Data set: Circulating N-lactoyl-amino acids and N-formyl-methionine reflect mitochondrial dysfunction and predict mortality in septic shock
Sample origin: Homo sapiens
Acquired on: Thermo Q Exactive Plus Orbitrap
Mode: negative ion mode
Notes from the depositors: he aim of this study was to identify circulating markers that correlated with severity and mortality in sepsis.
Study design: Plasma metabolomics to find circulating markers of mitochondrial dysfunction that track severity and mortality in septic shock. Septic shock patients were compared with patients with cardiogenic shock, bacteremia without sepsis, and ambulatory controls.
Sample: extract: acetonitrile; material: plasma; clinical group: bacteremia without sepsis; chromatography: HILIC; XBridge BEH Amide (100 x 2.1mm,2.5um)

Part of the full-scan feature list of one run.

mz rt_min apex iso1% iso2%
246.008 1.45 4.2e7 8 4
230.013 1.47 2.5e8 9 4
344.107 1.47 2.9e7 17 4
194.015 1.47 4.2e6 8 -
101.061 1.47 3.5e6 7 -
173.986 1.47 2.2e6 - -
188.002 1.47 1.4e6 - -
480.279 1.47 1.2e6 - -
260.023 1.49 1.8e7 9 4
171.139 1.49 6.4e6 13 -
233.012 1.49 5.6e6 8 -
840.575 1.49 3.2e6 50 -
142.051 1.49 1.5e6 - -
868.606 1.49 1.2e6 47 14
482.295 1.49 1.1e6 - -
341.073 1.51 1.6e7 15 31
293.176 1.51 4.8e6 17 -
113.021 1.51 3.7e6 9 -
305.097 1.53 1.2e9 13 1
365.118 1.53 4.5e8 15 1
191.069 1.53 3.7e8 7 -
348.103 1.53 8.4e7 14 1
150.056 1.53 2.5e7 9 -
351.102 1.53 9.3e6 13 -
222.048 1.53 8.1e6 8 -
192.065 1.53 7.6e6 6 -
113.020 1.53 5.1e6 6 -
76.276 1.53 2.5e6 - -
842.590 1.53 2.3e6 43 -
611.201 1.53 1.8e6 23 -
599.280 1.53 1.6e6 - -
463.192 1.53 1.5e6 - -
93.014 1.53 1.4e6 - -
122.036 1.53 1.4e6 - -
82.041 1.53 1.2e6 - -
414.301 1.53 1.1e6 37 -
816.576 1.55 8.4e6 45 -
390.113 1.55 4.2e6 19 -
844.606 1.55 2.0e6 60 23
720.405 1.55 1.7e6 - -
169.123 1.55 1.6e6 13 -
766.539 1.55 1.4e6 57 -
799.560 1.55 1.3e6 48 -
738.507 1.55 1.3e6 35 -
157.123 1.57 4.6e6 - -
493.238 1.57 1.7e6 - -
365.137 1.57 1.4e6 - -
455.247 1.59 8.7e6 28 -
469.144 1.59 4.2e6 - -
148.040 1.59 3.1e6 8 -
187.134 1.59 2.3e6 9 -
246.075 1.59 1.8e6 18 -
761.351 1.59 1.4e6 - -
227.120 1.59 1.2e6 - -
280.622 1.61 3.3e7 30 -
143.108 1.61 1.3e7 7 -
165.092 1.61 3.4e6 10 -
151.040 1.61 3.3e6 - -
163.040 1.61 2.9e6 - -
281.619 1.61 2.2e6 49 -
430.296 1.61 2.2e6 25 -
283.025 1.61 1.6e6 22 -
562.251 1.61 1.4e6 31 -
423.170 1.61 1.2e6 - -
185.118 1.61 1.2e6 - -
101.025 1.61 1.1e6 - -
435.160 1.63 2.5e7 20 2
498.289 1.63 5.1e6 31 -
182.046 1.63 4.3e6 8 -
432.312 1.63 2.0e6 - -
129.056 1.65 8.4e7 7 1
368.092 1.66 1.0e7 14 1
247.082 1.66 1.4e6 11 -
254.623 1.70 3.0e6 26 -
554.346 1.72 2.6e6 29 7
328.162 1.72 1.3e6 33 -
255.631 1.74 9.4e7 30 -
512.269 1.74 1.0e7 28 3
87.009 1.74 3.9e6 - -
256.629 1.74 3.3e6 32 -
179.057 1.80 2.9e6 9 -
114.020 1.82 2.0e6 5 -
146.966 1.82 1.2e6 - -
87.009 1.84 7.0e6 3 1
90.019 1.84 2.7e6 - -
113.097 1.88 1.2e6 9 -
211.084 1.88 1.2e6 9 -
205.044 1.90 1.3e7 10 4
254.982 1.94 2.8e6 7 5
115.040 1.96 1.7e7 6 1
141.017 1.96 2.5e6 - -
155.002 1.96 2.4e6 3 4
222.992 1.96 1.8e6 6 5
147.045 1.98 3.6e6 11 -
165.056 2.02 4.1e6 9 -
78.919 2.02 2.2e6 - -
391.286 2.04 2.2e6 25 -
80.917 2.06 1.0e7 - -
78.919 2.12 1.1e7 - -
80.917 2.14 1.3e7 - -
142.917 2.14 1.6e6 - -
140.919 2.14 1.5e6 - -
159.103 2.14 1.2e6 9 -
178.844 2.14 1.2e6 - -
121.029 2.16 1.3e6 9 -
180.842 2.16 1.2e6 - -
80.917 2.18 1.3e7 - -
78.919 2.22 9.8e6 - -
151.051 2.22 1.2e6 8 -
101.025 2.30 4.4e6 5 -
107.050 2.32 1.5e6 - -
181.051 2.34 1.4e6 10 -
267.124 2.36 2.0e6 16 -
204.066 2.36 2.0e6 - -
174.056 2.38 1.6e6 11 -
141.017 2.40 2.9e6 - -
262.181 2.44 1.5e6 17 -
131.071 2.50 2.7e6 6 -
94.981 2.50 2.3e6 - -
113.024 2.50 1.4e6 - -
467.195 2.50 1.4e6 21 -
512.269 2.52 3.4e7 29 2
534.250 2.52 2.3e6 28 5
101.025 2.52 2.1e6 - -
255.631 2.54 1.8e8 30 -
165.042 2.54 5.8e6 7 -
256.629 2.54 5.8e6 34 -
115.040 2.56 4.4e6 6 -
328.162 2.56 4.4e6 37 -
236.093 2.56 3.0e6 13 -
235.117 2.56 2.8e6 28 -
258.044 2.56 1.7e6 11 6
113.024 2.56 1.5e6 - -
157.087 2.56 1.4e6 10 -
254.623 2.56 1.3e6 28 -
471.242 2.58 2.8e7 27 3
288.620 2.58 2.1e7 29 -
315.136 2.58 6.8e6 33 -
446.291 2.58 6.5e6 29 -
94.981 2.58 3.3e6 - -
268.028 2.58 2.3e6 12 -
172.958 2.58 1.5e6 - -
206.082 2.58 1.4e6 13 -
139.007 2.58 1.3e6 6 -
289.617 2.58 1.3e6 35 -
232.028 2.60 9.6e6 9 5
116.928 2.60 1.6e6 - -
514.284 2.60 1.4e6 32 -
87.009 2.64 8.2e7 3 1
149.028 2.64 1.5e6 6 6
85.004 2.64 1.2e6 - -
87.009 2.66 7.7e7 4 1
90.019 2.66 3.2e7 - -
197.068 2.66 5.2e6 8 -
90.019 2.68 3.4e7 - -
221.067 2.72 1.6e6 9 -
87.009 2.88 3.7e7 - -
117.056 2.88 2.2e7 6 1
83.025 2.90 1.2e6 - -
309.101 2.92 7.7e6 13 5
133.051 2.98 1.3e6 7 -
159.103 3.04 4.6e6 - -
141.017 3.04 3.7e6 - -
262.620 3.04 1.1e6 28 -
159.103 3.11 4.8e6 9 -
141.017 3.11 3.9e6 5 1
92.928 3.19 5.9e6 - -
94.925 3.19 3.7e6 - -
135.031 3.20 4.8e6 6 -
191.020 3.20 3.1e6 7 -
129.019 3.20 2.4e6 6 -
188.035 3.20 1.8e6 12 -
279.039 3.22 4.0e7 10 33
238.049 3.22 5.9e6 9 35
309.101 3.24 7.0e7 13 4
134.895 3.24 2.8e6 - -
214.028 3.24 2.7e6 9 37
96.970 3.24 1.2e6 - -
448.307 3.26 7.4e7 28 5
178.051 3.26 6.8e7 10 -
112.052 3.26 3.3e7 4 -
484.284 3.26 2.3e7 28 31
92.928 3.26 7.3e6 - -
94.925 3.26 5.4e6 - -
177.023 3.26 4.6e6 7 5
134.061 3.26 1.8e6 11 -
197.068 3.26 1.6e6 - -
315.136 3.26 1.3e6 49 -
148.028 3.28 1.3e7 4 36
243.063 3.28 4.7e6 10 30
176.039 3.28 1.4e6 - -
239.092 3.28 1.2e6 12 -
181.051 3.30 1.4e7 10 1
190.054 3.30 1.1e6 9 5
164.058 3.34 1.3e6 7 -
246.044 3.34 1.2e6 10 5
281.055 3.40 1.1e7 10 32
92.928 3.42 4.4e6 - -
157.037 3.46 3.0e6 5 1
82.954 3.46 1.4e6 - -
